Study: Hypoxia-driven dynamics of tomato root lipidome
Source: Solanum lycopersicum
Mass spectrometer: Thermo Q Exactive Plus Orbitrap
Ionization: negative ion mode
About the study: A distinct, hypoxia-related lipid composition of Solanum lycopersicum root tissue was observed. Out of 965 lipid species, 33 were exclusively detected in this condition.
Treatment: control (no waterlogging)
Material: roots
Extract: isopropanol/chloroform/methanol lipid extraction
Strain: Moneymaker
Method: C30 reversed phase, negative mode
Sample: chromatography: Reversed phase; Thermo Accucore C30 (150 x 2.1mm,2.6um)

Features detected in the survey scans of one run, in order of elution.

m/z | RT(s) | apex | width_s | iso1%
102.9321 | 39 | 6.4e4 | 14 | -
115.9598 | 39 | 7.4e4 | 10 | -
144.9794 | 39 | 5.3e4 | 11 | -
147.9201 | 40 | 3.0e5 | 15 | -
343.8523 | 40 | 1.1e5 | 21 | -
106.0396 | 41 | 7.9e4 | 9 | -
161.8931 | 41 | 6.4e4 | 14 | -
116.9238 | 42 | 7.1e4 | 20 | -
174.9255 | 43 | 1.5e5 | 43 | -
129.9352 | 43 | 1.2e5 | 43 | -
332.8266 | 43 | 9.3e4 | 25 | -
100.9246 | 44 | 4.2e5 | 5 | -
340.8598 | 44 | 1.2e5 | 24 | -
342.8551 | 45 | 3.6e5 | 21 | -
151.9879 | 45 | 1.2e5 | 19 | -
193.9308 | 45 | 9.0e4 | 19 | -
144.9164 | 45 | 8.6e4 | 21 | -
115.8781 | 45 | 8.0e4 | 7 | -
150.9900 | 45 | 5.4e4 | 21 | -
134.8937 | 45 | 4.3e5 | 3 | -
341.8574 | 45 | 2.8e5 | 20 | -
148.9380 | 45 | 1.5e5 | 22 | -
216.8534 | 45 | 1.3e5 | 45 | -
150.9334 | 45 | 6.2e4 | 16 | -
490.7861 | 45 | 6.1e4 | 18 | -
287.9038 | 45 | 5.8e4 | 38 | -
144.8650 | 45 | 5.6e4 | 12 | -
147.9201 | 46 | 3.5e5 | 8 | -
194.0352 | 46 | 9.3e4 | 18 | -
106.9171 | 46 | 6.8e4 | 20 | -
158.8921 | 46 | 5.7e4 | 6 | -
115.9236 | 47 | 1.1e5 | 41 | -
196.9212 | 47 | 1.7e5 | 22 | -
491.7839 | 47 | 5.7e4 | 17 | -
150.9335 | 47 | 5.1e4 | 3 | -
115.9151 | 48 | 1.2e5 | 17 | -
163.9209 | 48 | 9.0e4 | 40 | -
236.0826 | 48 | 6.2e4 | 13 | -
148.9177 | 49 | 3.0e5 | 20 | -
143.9358 | 49 | 5.6e4 | 21 | -
